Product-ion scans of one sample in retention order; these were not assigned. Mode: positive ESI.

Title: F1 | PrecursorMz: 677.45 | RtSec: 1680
| MZ | RelativeIntensity (%) |
| :--- | :--- |
| 677.4445 | 100 |
| 393.2970 | 1 |
| 309.2026 | 1 |
| 227.2001 | 1 |
| 228.2034 | 1 |

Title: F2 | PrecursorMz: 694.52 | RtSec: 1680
| MZ | RelativeIntensity (%) |
| :--- | :--- |
| 693.4182 | 100 |
| 694.4211 | 46 |

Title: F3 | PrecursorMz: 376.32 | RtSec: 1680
| MZ | RelativeIntensity (%) |
| :--- | :--- |
| 376.3177 | 100 |
| 374.3027 | 79 |
| 245.0695 | 25 |
| 227.2004 | 16 |
| 303.1845 | 13 |
| 263.0799 | 13 |
| 285.1734 | 12 |
| 313.2050 | 10 |
| 185.0807 | 8 |
| 255.2315 | 7 |
| 203.0224 | 7 |
| 333.2502 | 7 |
| 288.0056 | 6 |
| 129.0184 | 6 |
| 374.1317 | 5 |
| 231.0548 | 5 |
| 314.2073 | 5 |
| 287.0070 | 5 |

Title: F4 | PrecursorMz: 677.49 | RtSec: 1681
| MZ | RelativeIntensity (%) |
| :--- | :--- |
| 393.2970 | 100 |
| 309.2016 | 51 |
| 338.3412 | 48 |
| 228.2034 | 43 |
| 227.2002 | 40 |
| 291.2317 | 36 |

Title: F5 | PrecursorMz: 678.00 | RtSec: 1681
| MZ | RelativeIntensity (%) |
| :--- | :--- |
| 393.2971 | 100 |
| 309.2017 | 44 |
| 338.3412 | 39 |

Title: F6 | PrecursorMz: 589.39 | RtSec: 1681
| MZ | RelativeIntensity (%) |
| :--- | :--- |
| 589.3930 | 100 |
| 253.1410 | 27 |
| 309.2036 | 7 |
| 254.1443 | 3 |
| 310.2066 | 2 |
| 301.1413 | 1 |
| 211.0943 | 1 |
| 250.1776 | 1 |
| 360.3240 | 1 |
| 175.0968 | 1 |
| 172.0944 | 1 |
| 587.2900 | 1 |
| 549.3480 | 1 |
| 489.3400 | 1 |
| 231.0537 | 1 |
| 228.2040 | 1 |
| 313.2046 | 1 |
| 353.1994 | 1 |

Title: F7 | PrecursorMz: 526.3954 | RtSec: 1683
| MZ | RelativeIntensity (%) |
| :--- | :--- |
| 227.2003 | 100 |
| 228.2037 | 18 |
| 89.0602 | 13 |
| 133.0860 | 4 |
| 394.2987 | 4 |
| 57.0707 | 3 |
| 59.0499 | 2 |
| 71.0863 | 2 |

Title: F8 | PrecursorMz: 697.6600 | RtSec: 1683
| MZ | RelativeIntensity (%) |
| :--- | :--- |
| 695.4219 | 100 |
| 360.3234 | 40 |
| 447.2925 | 18 |
| 389.2501 | 15 |
| 505.3340 | 14 |
| 227.2002 | 13 |
| 563.3756 | 13 |
| 679.4622 | 12 |
| 361.3266 | 11 |
| 413.2659 | 11 |
| 621.4185 | 11 |
| 309.2030 | 10 |
| 393.2967 | 7 |
| 521.3065 | 6 |
| 579.3486 | 6 |
| 463.2661 | 6 |
| 331.2087 | 6 |
| 313.1989 | 5 |

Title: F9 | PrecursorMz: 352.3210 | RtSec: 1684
| MZ | RelativeIntensity (%) |
| :--- | :--- |
| 95.0860 | 100 |
| 81.0705 | 98 |
| 109.1015 | 64 |
| 311.1889 | 57 |
| 67.0550 | 53 |
| 57.0707 | 50 |
| 69.0707 | 48 |
| 83.0862 | 47 |
| 71.0863 | 40 |
| 97.1017 | 36 |
| 89.0602 | 35 |
| 123.1171 | 32 |
| 293.1783 | 25 |
| 121.1014 | 24 |
| 84.9603 | 21 |
| 135.1169 | 20 |
| 93.0704 | 19 |
| 85.1018 | 18 |

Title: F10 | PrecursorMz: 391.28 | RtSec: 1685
| MZ | RelativeIntensity (%) |
| :--- | :--- |
| 149.0233 | 100 |
| 231.0539 | 17 |
| 227.2005 | 13 |
| 150.0267 | 11 |
| 249.0641 | 8 |
| 247.1214 | 8 |
| 167.0338 | 7 |
| 262.1777 | 6 |
| 389.2478 | 6 |
| 357.0681 | 5 |
| 313.2041 | 5 |
| 275.1534 | 4 |
| 303.1848 | 4 |
| 299.1897 | 4 |
| 329.1718 | 4 |
| 251.0224 | 4 |
| 287.0067 | 4 |
| 225.0424 | 4 |

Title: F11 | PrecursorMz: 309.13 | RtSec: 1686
| MZ | RelativeIntensity (%) |
| :--- | :--- |
| 149.0233 | 100 |
| 309.1306 | 32 |
| 177.0545 | 15 |
| 150.0266 | 11 |
| 191.0224 | 8 |
| 197.0785 | 5 |
| 165.0071 | 5 |
| 146.9965 | 4 |
| 237.0280 | 4 |
| 250.1772 | 4 |
| 100.9913 | 3 |
| 173.0119 | 3 |
| 209.0329 | 3 |
| 178.0581 | 2 |
| 293.1783 | 2 |
| 161.0960 | 2 |
| 135.0440 | 2 |

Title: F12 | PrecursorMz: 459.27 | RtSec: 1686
| MZ | RelativeIntensity (%) |
| :--- | :--- |
| 457.3123 | 100 |
| 236.1491 | 61 |
| 442.3525 | 42 |
| 313.2043 | 21 |
| 443.3564 | 11 |
| 299.1887 | 9 |
| 331.2144 | 9 |
| 231.0539 | 8 |
| 146.1176 | 8 |
| 172.0939 | 8 |
| 352.3568 | 7 |
| 459.2661 | 7 |
| 405.1614 | 7 |
| 354.3726 | 7 |
| 171.0991 | 7 |
| 317.1995 | 6 |
| 237.1523 | 6 |
| 329.1723 | 6 |

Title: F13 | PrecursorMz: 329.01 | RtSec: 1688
| MZ | RelativeIntensity (%) |
| :--- | :--- |
| 98.9846 | 100 |
| 313.2044 | 12 |
| 217.0473 | 11 |
| 174.9921 | 11 |
| 285.1733 | 4 |
| 303.1838 | 4 |
| 176.9894 | 4 |
| 311.1897 | 3 |
| 95.0860 | 2 |
| 326.3780 | 2 |

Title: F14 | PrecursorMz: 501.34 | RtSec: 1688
| MZ | RelativeIntensity (%) |
| :--- | :--- |
| 501.3395 | 100 |
| 339.2206 | 5 |
| 499.3769 | 5 |
| 405.1606 | 3 |
| 341.2378 | 3 |
| 394.2997 | 2 |
| 321.2097 | 2 |
| 269.2090 | 2 |
| 499.2336 | 2 |
| 313.2043 | 2 |
| 309.2039 | 1 |
| 272.2946 | 1 |
| 387.1506 | 1 |
| 401.2859 | 1 |
| 213.1461 | 1 |
| 331.2152 | 1 |
| 329.1721 | 1 |
| 165.0907 | 1 |

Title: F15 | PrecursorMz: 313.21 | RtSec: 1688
| MZ | RelativeIntensity (%) |
| :--- | :--- |
| 116.0531 | 100 |
| 88.0221 | 21 |
| 313.2057 | 16 |
| 245.0693 | 12 |
| 148.0248 | 9 |
| 263.0800 | 8 |
| 311.1877 | 7 |
| 117.0568 | 6 |
| 118.0489 | 6 |
| 91.0547 | 6 |
| 203.0225 | 6 |
| 161.0961 | 5 |
| 223.1148 | 5 |
| 221.0325 | 5 |
| 135.0441 | 4 |
| 293.1791 | 4 |
| 253.1406 | 4 |
| 95.0859 | 3 |

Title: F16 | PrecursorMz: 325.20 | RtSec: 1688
| MZ | RelativeIntensity (%) |
| :--- | :--- |
| 98.9846 | 100 |
| 325.1952 | 27 |
| 227.2004 | 22 |
| 174.9921 | 17 |
| 149.0232 | 10 |
| 181.0803 | 6 |
| 225.1067 | 5 |
| 203.0931 | 4 |
| 228.2040 | 4 |
| 234.1112 | 4 |
| 285.1732 | 4 |
| 95.0861 | 3 |
| 303.1830 | 3 |
| 177.0547 | 3 |
| 177.9924 | 3 |
| 277.0947 | 2 |
| 109.1016 | 2 |
| 299.1892 | 2 |

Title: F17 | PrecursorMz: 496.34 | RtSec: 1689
| MZ | RelativeIntensity (%) |
| :--- | :--- |
| 227.2004 | 100 |
| 184.0733 | 33 |
| 228.2038 | 17 |
| 410.2696 | 9 |
| 417.2616 | 4 |
| 309.2034 | 3 |
| 478.3288 | 3 |
| 394.2986 | 3 |
| 409.2932 | 3 |
| 411.2762 | 2 |

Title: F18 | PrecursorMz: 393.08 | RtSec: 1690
| MZ | RelativeIntensity (%) |
| :--- | :--- |
| 149.0233 | 100 |
| 227.2004 | 48 |
| 150.0267 | 11 |
| 365.0633 | 7 |
| 262.1772 | 6 |
| 167.0340 | 6 |
| 228.2045 | 6 |
| 313.2049 | 6 |
| 281.1721 | 5 |
| 303.1843 | 5 |
| 231.0541 | 4 |
| 353.1988 | 4 |
| 309.2018 | 4 |
| 366.2686 | 4 |
| 285.1721 | 4 |
| 269.0327 | 4 |
| 247.1210 | 4 |
| 313.2360 | 3 |

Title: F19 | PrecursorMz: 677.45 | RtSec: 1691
| MZ | RelativeIntensity (%) |
| :--- | :--- |
| 677.4449 | 100 |
| 393.2972 | 13 |
| 338.3416 | 7 |
| 309.2025 | 7 |
| 321.3153 | 4 |
| 303.3041 | 4 |
| 233.1742 | 2 |
| 339.3442 | 2 |
| 392.3167 | 2 |
| 340.3559 | 2 |
| 291.2302 | 2 |
| 463.2675 | 2 |
| 394.2986 | 2 |
| 247.2048 | 1 |
| 304.3074 | 1 |
| 322.3185 | 1 |
| 313.2043 | 1 |
| 521.3088 | 1 |

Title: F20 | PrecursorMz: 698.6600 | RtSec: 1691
| MZ | RelativeIntensity (%) |
| :--- | :--- |
| 360.3231 | 100 |
| 361.3266 | 30 |
| 227.2002 | 29 |
| 309.2035 | 29 |
| 413.2658 | 27 |
| 447.2917 | 24 |
| 393.2976 | 23 |
| 389.2507 | 22 |
| 696.4353 | 21 |
| 696.9684 | 18 |
| 563.3755 | 18 |
| 505.3350 | 18 |
| 621.4178 | 16 |
| 679.4596 | 14 |
| 521.3087 | 9 |
| 255.2318 | 8 |
| 506.3381 | 8 |
| 579.3492 | 7 |

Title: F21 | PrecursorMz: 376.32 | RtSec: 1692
| MZ | RelativeIntensity (%) |
| :--- | :--- |
| 376.3178 | 100 |
| 374.3026 | 81 |
| 245.0694 | 25 |
| 227.2004 | 19 |
| 263.0804 | 18 |
| 303.1833 | 14 |
| 285.1733 | 13 |
| 313.2056 | 10 |
| 333.2497 | 9 |
| 203.0220 | 7 |
| 275.1524 | 7 |
| 185.0809 | 7 |
| 374.1315 | 6 |
| 255.2311 | 6 |
| 314.2091 | 6 |
| 231.0534 | 5 |
| 109.1016 | 5 |
| 227.0581 | 5 |

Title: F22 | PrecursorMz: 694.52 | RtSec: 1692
| MZ | RelativeIntensity (%) |
| :--- | :--- |
| 579.3503 | 100 |
| 637.3934 | 96 |
| 505.3352 | 94 |
| 463.2657 | 88 |
| 521.3083 | 87 |
| 447.2924 | 81 |
| 311.2944 | 76 |
| 563.3761 | 68 |
| 389.2497 | 58 |
| 405.2231 | 58 |
| 679.4594 | 57 |
| 621.4182 | 54 |
| 233.1743 | 53 |
| 339.2180 | 46 |
| 313.2024 | 41 |
| 309.2782 | 39 |
| 394.2986 | 34 |
| 310.1895 | 33 |

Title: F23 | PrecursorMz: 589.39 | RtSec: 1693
| MZ | RelativeIntensity (%) |
| :--- | :--- |
| 589.3926 | 100 |
| 253.1409 | 17 |
| 309.2034 | 4 |
| 254.1443 | 2 |
| 211.0941 | 1 |
| 301.1401 | 1 |
| 587.2915 | 1 |
| 310.2073 | 1 |
| 360.3244 | 1 |
| 291.2321 | 1 |
| 250.1782 | 1 |
| 227.2004 | 1 |
| 489.3392 | 1 |
| 175.0970 | 1 |
| 353.2004 | 1 |
| 228.2038 | 1 |

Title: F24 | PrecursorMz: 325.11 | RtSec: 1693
| MZ | RelativeIntensity (%) |
| :--- | :--- |
| 98.9846 | 100 |
| 227.2004 | 20 |
| 174.9921 | 17 |
| 181.0803 | 8 |
| 149.0232 | 6 |
| 225.1063 | 5 |
| 234.1115 | 5 |
| 303.1830 | 4 |
| 203.0929 | 4 |
| 228.2035 | 3 |
| 95.0860 | 3 |
| 177.9924 | 3 |
| 285.1733 | 3 |
| 277.0959 | 2 |
| 233.0693 | 2 |

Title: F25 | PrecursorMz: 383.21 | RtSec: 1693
| MZ | RelativeIntensity (%) |
| :--- | :--- |
| 313.2045 | 100 |
| 311.1890 | 85 |
| 331.2151 | 43 |
| 293.1783 | 39 |
| 339.2200 | 31 |
| 295.1926 | 17 |
| 341.2354 | 15 |
| 321.2093 | 15 |
| 312.1922 | 15 |
| 366.3724 | 10 |
| 381.2589 | 9 |
| 294.1821 | 7 |
| 231.0538 | 6 |
| 337.2039 | 6 |
| 340.2220 | 5 |
| 324.3256 | 5 |
| 329.1993 | 5 |
| 109.1017 | 5 |

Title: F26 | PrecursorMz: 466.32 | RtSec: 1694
| MZ | RelativeIntensity (%) |
| :--- | :--- |
| 227.2005 | 100 |
| 394.2990 | 47 |
| 228.2038 | 17 |
| 395.3023 | 13 |
| 376.2883 | 10 |
| 385.2927 | 7 |
| 184.0735 | 4 |
| 133.0859 | 3 |
| 129.0525 | 3 |
| 252.1479 | 3 |
| 223.1272 | 3 |
| 464.3054 | 3 |
| 281.1694 | 3 |
| 361.0270 | 2 |
| 377.2917 | 2 |
| 386.2956 | 2 |
| 194.1062 | 2 |

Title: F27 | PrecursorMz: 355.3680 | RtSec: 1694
| MZ | RelativeIntensity (%) |
| :--- | :--- |
| 83.0861 | 100 |
| 97.1017 | 91 |
| 69.0706 | 85 |
| 95.0861 | 74 |
| 57.0707 | 74 |
| 81.0705 | 65 |
| 71.0863 | 57 |
| 311.1888 | 51 |
| 313.2045 | 50 |
| 109.1016 | 45 |
| 135.1169 | 41 |
| 111.1172 | 41 |
| 121.1014 | 37 |
| 114.0917 | 29 |
| 85.1018 | 29 |
| 67.0550 | 29 |
| 285.1735 | 29 |
| 149.1326 | 28 |

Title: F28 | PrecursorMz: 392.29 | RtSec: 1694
| MZ | RelativeIntensity (%) |
| :--- | :--- |
| 149.0234 | 100 |
| 227.2003 | 39 |
| 390.2995 | 16 |
| 150.0269 | 11 |
| 262.1778 | 7 |
| 167.0338 | 6 |
| 313.2050 | 5 |
| 331.2159 | 5 |
| 231.0531 | 5 |
| 281.1726 | 4 |
| 313.2365 | 4 |
| 269.0325 | 4 |
| 303.1843 | 3 |
| 357.0696 | 3 |
| 309.2035 | 3 |
| 251.0229 | 3 |
| 285.1735 | 3 |
| 366.2687 | 3 |

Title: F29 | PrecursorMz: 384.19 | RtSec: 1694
| MZ | RelativeIntensity (%) |
| :--- | :--- |
| 313.2045 | 100 |
| 311.1890 | 73 |
| 331.2152 | 47 |
| 293.1782 | 33 |
| 314.2076 | 19 |
| 295.1922 | 18 |
| 312.1920 | 15 |
| 341.2356 | 12 |
| 368.3877 | 12 |
| 339.2207 | 10 |
| 332.2187 | 8 |
| 329.1989 | 7 |
| 366.3725 | 6 |
| 294.1817 | 6 |
| 231.0538 | 6 |
| 109.0998 | 6 |
| 340.2230 | 6 |
| 246.0293 | 5 |

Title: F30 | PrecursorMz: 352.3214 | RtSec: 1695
| MZ | RelativeIntensity (%) |
| :--- | :--- |
| 95.0861 | 100 |
| 81.0705 | 91 |
| 109.1016 | 57 |
| 67.0550 | 49 |
| 311.1892 | 48 |
| 57.0707 | 45 |
| 83.0862 | 42 |
| 69.0707 | 42 |
| 71.0863 | 37 |
| 97.1017 | 31 |
| 123.1171 | 31 |
| 89.0603 | 25 |
| 121.1015 | 22 |
| 293.1782 | 21 |
| 93.0704 | 18 |
| 107.0861 | 16 |
| 135.1171 | 15 |
| 84.9603 | 15 |

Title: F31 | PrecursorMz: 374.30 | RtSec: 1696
| MZ | RelativeIntensity (%) |
| :--- | :--- |
| 374.3024 | 100 |
| 313.2045 | 26 |
| 287.0067 | 25 |
| 286.0097 | 25 |
| 343.0810 | 22 |
| 285.1732 | 22 |
| 303.1839 | 18 |
| 285.0093 | 16 |
| 331.2148 | 15 |
| 358.1046 | 14 |
| 283.2626 | 10 |
| 245.0692 | 10 |
| 195.0838 | 9 |
| 356.0704 | 7 |
| 269.2668 | 7 |
| 333.2501 | 7 |
| 255.2315 | 5 |
| 231.0536 | 5 |

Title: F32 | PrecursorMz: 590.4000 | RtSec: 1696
| MZ | RelativeIntensity (%) |
| :--- | :--- |
| 590.3953 | 100 |
| 253.1407 | 37 |
| 309.2032 | 7 |
| 254.1442 | 5 |
| 211.0940 | 2 |
| 291.2319 | 2 |
| 310.2072 | 2 |
| 175.0967 | 1 |
| 489.3384 | 1 |

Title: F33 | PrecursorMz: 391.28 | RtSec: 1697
| MZ | RelativeIntensity (%) |
| :--- | :--- |
| 149.0233 | 100 |
| 231.0536 | 18 |
| 227.2002 | 12 |
| 150.0265 | 10 |
| 249.0642 | 8 |
| 262.1772 | 8 |
| 167.0340 | 8 |
| 299.1888 | 6 |
| 317.1998 | 6 |
| 389.2550 | 5 |
| 313.2050 | 5 |
| 329.1708 | 5 |
| 275.1519 | 4 |
| 251.0223 | 4 |
| 356.0688 | 4 |
| 269.0326 | 4 |
| 173.1321 | 4 |
| 286.0103 | 4 |

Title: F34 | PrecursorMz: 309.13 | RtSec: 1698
| MZ | RelativeIntensity (%) |
| :--- | :--- |
| 149.0233 | 100 |
| 309.1309 | 26 |
| 177.0546 | 14 |
| 150.0267 | 11 |
| 191.0227 | 6 |
| 197.0784 | 5 |
| 293.1791 | 5 |
| 250.1775 | 4 |
| 165.0072 | 3 |
| 161.0958 | 3 |
| 146.9966 | 3 |
| 237.0286 | 2 |
| 173.0117 | 2 |
| 178.0582 | 2 |
| 95.0863 | 2 |
| 135.0437 | 2 |

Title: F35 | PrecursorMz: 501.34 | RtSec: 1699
| MZ | RelativeIntensity (%) |
| :--- | :--- |
| 501.3397 | 100 |
| 339.2203 | 7 |
| 499.3770 | 6 |
| 341.2374 | 4 |
| 394.2986 | 4 |
| 321.2088 | 3 |
| 313.2038 | 2 |
| 405.1608 | 2 |
| 499.2366 | 2 |
| 387.1494 | 2 |
| 401.2874 | 2 |
| 340.2243 | 2 |
| 359.2483 | 1 |
| 309.2041 | 1 |
| 231.0540 | 1 |
| 419.1749 | 1 |
| 203.0225 | 1 |
| 165.0911 | 1 |

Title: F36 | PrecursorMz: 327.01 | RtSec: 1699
| MZ | RelativeIntensity (%) |
| :--- | :--- |
| 98.9846 | 100 |
| 174.9921 | 13 |
| 217.0473 | 13 |
| 311.1888 | 3 |
| 325.1949 | 2 |
| 116.0533 | 2 |
| 285.1729 | 2 |
| 164.0202 | 2 |
| 227.2003 | 2 |

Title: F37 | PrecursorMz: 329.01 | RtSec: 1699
| MZ | RelativeIntensity (%) |
| :--- | :--- |
| 98.9847 | 100 |
| 313.2046 | 12 |
| 217.0473 | 11 |
| 174.9921 | 10 |
| 285.1735 | 4 |
| 176.9894 | 4 |
| 303.1841 | 4 |
| 311.1893 | 2 |
| 295.1927 | 2 |

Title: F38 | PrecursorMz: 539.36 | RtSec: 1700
| MZ | RelativeIntensity (%) |
| :--- | :--- |
| 227.2004 | 100 |
| 228.2037 | 13 |
| 309.2032 | 11 |
| 253.1407 | 11 |
| 255.2316 | 5 |
| 310.2065 | 2 |
| 461.2887 | 2 |

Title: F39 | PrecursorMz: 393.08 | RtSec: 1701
| MZ | RelativeIntensity (%) |
| :--- | :--- |
| 149.0233 | 100 |
| 227.2003 | 49 |
| 150.0267 | 12 |
| 365.0622 | 8 |
| 262.1771 | 7 |
| 228.2036 | 7 |
| 313.2019 | 7 |
| 167.0341 | 6 |
| 195.1229 | 6 |
| 281.1721 | 6 |
| 269.0331 | 5 |
| 353.1988 | 5 |
| 331.2167 | 5 |
| 133.0861 | 4 |
| 313.2355 | 4 |
| 231.0532 | 4 |
| 391.3028 | 4 |
| 251.0233 | 4 |

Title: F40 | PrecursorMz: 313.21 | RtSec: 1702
| MZ | RelativeIntensity (%) |
| :--- | :--- |
| 116.0531 | 100 |
| 88.0221 | 21 |
| 148.0247 | 9 |
| 245.0692 | 9 |
| 311.1879 | 9 |
| 263.0800 | 6 |
| 117.0569 | 6 |
| 118.0489 | 5 |
| 293.1783 | 4 |
| 91.0547 | 3 |
| 203.0224 | 3 |
| 161.0959 | 3 |
| 295.1927 | 3 |
| 135.0440 | 2 |
| 221.0332 | 2 |
| 95.0858 | 2 |

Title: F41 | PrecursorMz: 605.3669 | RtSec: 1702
| MZ | RelativeIntensity (%) |
| :--- | :--- |
| 605.3652 | 100 |
| 59.0499 | 10 |
| 89.0605 | 4 |
| 309.2029 | 3 |
| 158.9943 | 3 |
| 178.8347 | 3 |
| 454.7456 | 3 |
| 57.0342 | 3 |
| 57.0706 | 3 |
| 154.1061 | 3 |

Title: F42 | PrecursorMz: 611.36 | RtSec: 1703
| MZ | RelativeIntensity (%) |
| :--- | :--- |
| 611.3565 | 100 |
| 227.2004 | 89 |
| 609.3743 | 15 |
| 228.2038 | 15 |
| 313.2043 | 12 |
| 533.3478 | 10 |
| 311.1889 | 7 |
| 309.2033 | 7 |
| 355.0699 | 6 |
| 331.2146 | 5 |
| 329.1699 | 4 |
| 285.0101 | 4 |
| 316.3215 | 4 |
| 609.2832 | 4 |
| 283.2621 | 4 |
| 293.1777 | 3 |
| 299.0608 | 3 |
| 239.0944 | 3 |

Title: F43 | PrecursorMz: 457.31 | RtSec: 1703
| MZ | RelativeIntensity (%) |
| :--- | :--- |
| 457.3127 | 100 |
| 352.3568 | 9 |
| 172.0943 | 8 |
| 313.2026 | 8 |
| 146.1174 | 8 |
| 339.2206 | 6 |
| 311.1892 | 6 |
| 327.2191 | 6 |
| 133.0860 | 5 |
| 309.2038 | 5 |
| 171.0988 | 5 |
| 354.3735 | 4 |
| 455.3201 | 4 |
| 135.0804 | 4 |
| 341.2352 | 4 |
| 333.2484 | 4 |
| 293.1778 | 4 |
| 331.2117 | 3 |

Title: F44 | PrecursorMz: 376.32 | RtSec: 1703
| MZ | RelativeIntensity (%) |
| :--- | :--- |
| 376.3176 | 100 |
| 374.3027 | 90 |
| 227.2008 | 20 |
| 245.0697 | 20 |
| 285.1727 | 13 |
| 263.0799 | 12 |
| 303.1838 | 9 |
| 333.2487 | 7 |
| 231.0536 | 7 |
| 255.2321 | 7 |
| 288.0075 | 6 |
| 313.2035 | 6 |
| 314.2078 | 6 |
| 185.0809 | 5 |
| 203.0218 | 5 |
| 309.2028 | 5 |
| 344.0833 | 4 |
| 109.1013 | 4 |

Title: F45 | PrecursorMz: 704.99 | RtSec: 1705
| MZ | RelativeIntensity (%) |
| :--- | :--- |
| 316.3207 | 100 |
| 521.3095 | 75 |
| 463.2663 | 71 |
| 579.3507 | 71 |
| 637.3915 | 64 |
| 695.4338 | 49 |
| 405.2249 | 38 |
| 233.1789 | 27 |
| 522.3126 | 23 |
| 393.2981 | 22 |
| 638.3936 | 22 |
| 394.3058 | 22 |
| 580.3593 | 22 |
| 227.2045 | 19 |
| 464.2705 | 19 |
| 376.3227 | 19 |
| 693.4208 | 18 |
| 577.3416 | 17 |

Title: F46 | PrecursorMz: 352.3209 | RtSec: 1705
| MZ | RelativeIntensity (%) |
| :--- | :--- |
| 95.0860 | 100 |
| 81.0705 | 88 |
| 109.1015 | 55 |
| 311.1888 | 52 |
| 67.0550 | 49 |
| 69.0706 | 43 |
| 83.0861 | 40 |
| 57.0707 | 40 |
| 123.1170 | 31 |
| 71.0863 | 29 |
| 97.1016 | 28 |
| 121.1014 | 21 |
| 293.1779 | 20 |
| 89.0602 | 17 |
| 107.0858 | 17 |
| 93.0704 | 16 |
| 135.1169 | 15 |
| 185.0631 | 15 |

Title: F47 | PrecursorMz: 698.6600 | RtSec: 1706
| MZ | RelativeIntensity (%) |
| :--- | :--- |
| 360.3230 | 100 |
| 361.3261 | 32 |
| 309.2030 | 19 |
| 227.2004 | 18 |
| 413.2655 | 16 |
| 393.2970 | 13 |
| 447.2921 | 11 |
| 389.2501 | 11 |
| 505.3332 | 11 |
| 696.4586 | 10 |
| 563.3768 | 9 |
| 679.4578 | 9 |
| 311.2935 | 8 |
| 696.9683 | 8 |
| 621.4183 | 8 |
| 255.2316 | 7 |
| 313.2000 | 5 |
| 331.2109 | 5 |

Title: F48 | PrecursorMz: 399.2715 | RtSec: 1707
| MZ | RelativeIntensity (%) |
| :--- | :--- |
| 399.2723 | 100 |
| 313.2045 | 81 |
| 296.2946 | 53 |
| 311.1889 | 51 |
| 331.2148 | 36 |
| 311.2939 | 27 |
| 114.0898 | 25 |
| 293.1783 | 24 |
| 95.0843 | 19 |
| 81.0689 | 17 |
| 299.1893 | 17 |
| 57.0694 | 16 |
| 71.0848 | 16 |
| 83.0844 | 15 |
| 69.0692 | 15 |
| 295.1929 | 15 |
| 109.0997 | 15 |
| 97.1000 | 15 |

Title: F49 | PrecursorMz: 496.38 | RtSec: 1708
| MZ | RelativeIntensity (%) |
| :--- | :--- |
| 227.2005 | 100 |
| 184.0734 | 67 |
| 228.2038 | 16 |
| 410.2696 | 9 |
| 478.3300 | 6 |
| 185.0771 | 4 |
| 409.2951 | 4 |
| 417.2609 | 3 |
| 411.2765 | 3 |
| 309.2048 | 3 |
| 394.2999 | 3 |
| 313.2740 | 3 |
| 479.3391 | 2 |
| 157.0836 | 2 |
| 269.0333 | 2 |
| 313.2040 | 2 |

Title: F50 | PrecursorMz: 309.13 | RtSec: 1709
| MZ | RelativeIntensity (%) |
| :--- | :--- |
| 149.0233 | 100 |
| 309.1306 | 20 |
| 177.0546 | 18 |
| 150.0267 | 11 |
| 191.0227 | 6 |
| 165.0072 | 5 |
| 197.0787 | 5 |
| 116.0530 | 4 |
| 146.9967 | 4 |
| 237.0275 | 3 |
| 173.0120 | 3 |
| 250.1781 | 3 |
| 178.0584 | 3 |
| 293.1785 | 3 |
| 161.0957 | 3 |
| 135.0439 | 2 |
| 100.9914 | 2 |
| 95.0859 | 2 |

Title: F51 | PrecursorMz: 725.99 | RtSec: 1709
| MZ | RelativeIntensity (%) |
| :--- | :--- |
| 447.2929 | 100 |
| 505.3340 | 91 |
| 725.9891 | 83 |
| 563.3774 | 79 |
| 389.2505 | 78 |
| 621.4180 | 71 |
| 679.4589 | 69 |
| 521.3082 | 41 |
| 637.3925 | 40 |
| 579.3505 | 40 |
| 463.2654 | 39 |
| 695.4332 | 36 |
| 309.2024 | 34 |
| 313.1989 | 32 |
| 441.2957 | 32 |
| 564.3781 | 31 |
| 233.1742 | 31 |
| 331.2085 | 30 |

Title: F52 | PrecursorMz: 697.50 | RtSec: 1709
| MZ | RelativeIntensity (%) |
| :--- | :--- |
| 360.3233 | 100 |
| 361.3267 | 25 |
| 695.4253 | 15 |
| 227.2004 | 11 |
| 413.2660 | 10 |
| 309.2033 | 8 |
| 311.2943 | 8 |
| 505.3342 | 7 |
| 389.2502 | 7 |
| 621.4167 | 7 |
| 447.2929 | 6 |
| 563.3779 | 6 |
| 393.2976 | 5 |
| 521.3060 | 4 |
| 463.2641 | 4 |
| 679.4609 | 4 |
| 313.2013 | 3 |
| 231.0540 | 3 |

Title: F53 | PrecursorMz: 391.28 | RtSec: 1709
| MZ | RelativeIntensity (%) |
| :--- | :--- |
| 149.0233 | 100 |
| 231.0538 | 18 |
| 150.0267 | 10 |
| 227.2003 | 10 |
| 249.0643 | 8 |
| 299.1888 | 7 |
| 167.0339 | 6 |
| 286.0096 | 6 |
| 262.1768 | 6 |
| 356.0696 | 5 |
| 225.0427 | 5 |
| 357.0671 | 4 |
| 173.1327 | 4 |
| 313.2029 | 4 |
| 389.2506 | 4 |
| 287.0071 | 4 |
| 331.2178 | 4 |
| 313.2374 | 4 |

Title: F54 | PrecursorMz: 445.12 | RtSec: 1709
| MZ | RelativeIntensity (%) |
| :--- | :--- |
| 443.2963 | 100 |
| 313.2043 | 11 |
| 331.2150 | 6 |
| 359.0278 | 5 |
| 311.1887 | 3 |
| 285.1732 | 2 |

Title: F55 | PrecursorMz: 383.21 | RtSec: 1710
| MZ | RelativeIntensity (%) |
| :--- | :--- |
| 313.2045 | 100 |
| 311.1889 | 94 |
| 331.2149 | 51 |
| 293.1782 | 43 |
| 339.2200 | 33 |
| 312.1924 | 19 |
| 295.1919 | 17 |
| 341.2352 | 17 |
| 321.2093 | 15 |
| 366.3727 | 11 |
| 329.1992 | 9 |
| 294.1818 | 9 |
| 381.2577 | 8 |
| 337.2029 | 8 |
| 324.3246 | 7 |
| 310.2051 | 6 |
| 340.2235 | 6 |
| 109.1015 | 5 |

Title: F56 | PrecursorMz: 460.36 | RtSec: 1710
| MZ | RelativeIntensity (%) |
| :--- | :--- |
| 460.3602 | 100 |
| 236.1490 | 89 |
| 442.3524 | 52 |
| 313.2049 | 35 |
| 458.3160 | 27 |
| 359.0279 | 22 |
| 331.2148 | 19 |
| 443.3551 | 18 |
| 299.1889 | 18 |
| 231.0536 | 14 |
| 317.1997 | 13 |
| 301.1459 | 11 |
| 237.1534 | 10 |
| 354.3731 | 9 |
| 327.2208 | 8 |
| 249.0635 | 8 |
| 311.1900 | 7 |
| 172.0935 | 7 |

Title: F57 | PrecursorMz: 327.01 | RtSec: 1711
| MZ | RelativeIntensity (%) |
| :--- | :--- |
| 98.9846 | 100 |
| 217.0473 | 13 |
| 174.9920 | 12 |
| 116.0531 | 6 |
| 164.0196 | 5 |
| 311.1896 | 3 |
| 176.9895 | 3 |
| 171.0051 | 2 |

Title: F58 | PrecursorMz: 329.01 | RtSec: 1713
| MZ | RelativeIntensity (%) |
| :--- | :--- |
| 98.9846 | 100 |
| 217.0473 | 14 |
| 313.2042 | 14 |
| 174.9921 | 11 |
| 116.0531 | 7 |
| 164.0198 | 5 |
| 303.1840 | 5 |
| 285.1733 | 5 |
| 176.9889 | 4 |
| 295.1932 | 3 |
| 326.3771 | 3 |
| 311.1891 | 3 |
| 327.3810 | 3 |
| 268.2638 | 2 |
| 275.1528 | 2 |
| 95.0861 | 2 |

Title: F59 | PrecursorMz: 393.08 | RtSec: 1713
| MZ | RelativeIntensity (%) |
| :--- | :--- |
| 149.0233 | 100 |
| 150.0269 | 12 |
| 167.0339 | 7 |
| 227.1998 | 6 |
| 391.3003 | 3 |

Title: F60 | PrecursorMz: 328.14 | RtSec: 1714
| MZ | RelativeIntensity (%) |
| :--- | :--- |
| 98.9846 | 100 |
| 328.1396 | 16 |
| 217.0475 | 13 |
| 174.9921 | 11 |
| 116.0531 | 8 |
| 326.3776 | 7 |
| 164.0198 | 5 |
| 311.1889 | 4 |
| 176.9891 | 3 |

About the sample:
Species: Theonella swinhoei
Acquired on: Q Exactive
Preparation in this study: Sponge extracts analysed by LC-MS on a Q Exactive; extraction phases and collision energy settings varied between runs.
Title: Theonella swinhoei (white chemotype)
